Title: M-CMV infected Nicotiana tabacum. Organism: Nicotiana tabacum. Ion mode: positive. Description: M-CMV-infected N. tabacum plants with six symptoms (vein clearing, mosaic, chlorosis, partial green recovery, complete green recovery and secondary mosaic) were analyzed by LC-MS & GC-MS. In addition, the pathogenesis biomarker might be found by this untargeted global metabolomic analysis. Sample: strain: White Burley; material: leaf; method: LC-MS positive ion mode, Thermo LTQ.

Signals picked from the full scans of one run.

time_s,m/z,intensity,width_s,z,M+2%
126,341.0,3.5e4,2,-,-
126,439.0,1.5e4,1,-,-
126,307.2,1.5e4,2,-,-
126,355.3,2.8e4,2,-,-
126,319.3,2.5e4,3,-,-
126,238.1,2.0e4,3,-,-
126,310.1,1.9e4,3,1,-
126,284.2,1.7e4,2,-,-
126,193.3,1.9e4,3,-,-
127,187.1,2.4e4,14,-,-
127,157.1,2.2e4,14,-,-
127,293.2,2.8e4,2,-,-
127,282.1,2.0e4,2,-,-
127,384.3,1.3e4,5,-,-
128,296.0,6.1e4,3,-,-
128,180.1,6.4e4,14,-,-
128,384.8,4.4e4,2,-,-
128,385.6,2.9e4,2,-,-
128,351.4,1.7e4,3,-,-
129,359.1,7.0e4,3,1,-
129,257.2,4.8e4,3,-,-
129,364.3,4.7e4,3,1,18
129,332.2,4.5e4,2,1,-
129,235.2,4.4e4,2,-,-
129,236.0,1.7e4,19,-,-
129,212.1,4.7e4,2,-,-
129,234.1,3.8e4,9,-,-
129,370.1,3.7e4,3,-,-
129,230.1,3.4e4,3,-,-
129,228.3,2.4e4,2,-,-
129,342.2,2.2e4,2,-,-
129,358.4,1.5e4,2,-,-
129,337.3,1.3e4,3,-,-
129,355.0,7.0e4,2,1,-
129,166.1,6.0e4,2,-,-
129,371.1,2.8e4,1,-,-
129,377.2,1.5e4,3,-,-
129,367.3,1.4e4,1,-,-
130,247.2,1.7e4,3,-,-
130,409.3,1.8e4,3,-,-
131,391.2,4.3e4,13,-,-
131,173.1,6.8e4,2,-,-
131,244.1,1.6e4,6,-,-
132,354.3,2.6e4,2,1,-
132,129.0,1.3e4,14,-,-
132,322.3,1.3e4,4,-,-
133,105.9,3.5e4,35,-,-
133,177.1,2.1e4,3,-,-
133,330.2,2.4e4,2,-,-
133,82.4,2.3e4,1,-,-
133,526.8,1.9e4,4,-,-
133,324.2,1.8e4,5,-,-
133,339.1,1.3e4,2,-,-
134,303.4,3.1e4,3,-,-
134,158.1,2.6e4,2,-,-
134,209.2,2.1e4,4,-,-
134,351.4,2.0e4,3,-,-
134,264.0,1.4e4,4,-,-
134,306.2,5.1e4,2,-,-
134,599.6,4.1e4,2,1,-
134,323.0,3.4e4,2,-,-
134,483.3,1.9e4,2,1,29
134,328.3,1.4e4,2,-,-
135,307.3,5.5e4,2,1,-
135,300.3,3.2e4,3,-,-
135,361.4,1.8e4,2,-,-
135,392.3,5.4e4,2,1,17
135,578.7,2.8e4,3,-,-
135,340.6,2.2e4,3,-,-
135,438.4,2.0e4,2,-,-
135,290.2,1.5e4,3,-,-
135,441.1,6.2e4,2,1,-
135,580.2,4.3e4,1,1,-
135,370.1,3.4e4,2,-,-
135,518.1,2.9e4,2,-,-
135,371.2,2.1e4,3,-,-
135,515.3,1.9e4,2,-,-
135,372.0,1.8e4,3,-,-
135,758.3,1.5e4,2,1,-
135,367.2,1.4e4,2,-,-
136,488.1,5.2e4,2,1,15
136,890.3,4.0e4,2,1,-
136,681.3,2.2e4,2,1,-
136,341.0,1.9e4,3,-,-
136,647.4,1.7e4,3,-,-
136,371.4,1.5e4,3,-,-
136,417.2,7.0e4,3,-,-
136,440.9,6.8e4,4,1,-
136,487.2,3.6e4,2,-,-
136,517.4,1.8e4,2,1,-
137,208.3,5.8e4,2,-,-
137,294.1,2.4e4,4,-,-
137,746.4,1.5e4,1,1,-
137,314.2,1.3e4,3,-,-
137,385.2,1.9e4,3,-,-
137,408.5,1.5e4,3,-,-
137,409.2,6.2e4,1,1,-
137,227.1,4.7e4,2,-,-
137,105.2,2.5e4,5,-,-
137,470.7,1.8e4,2,-,-
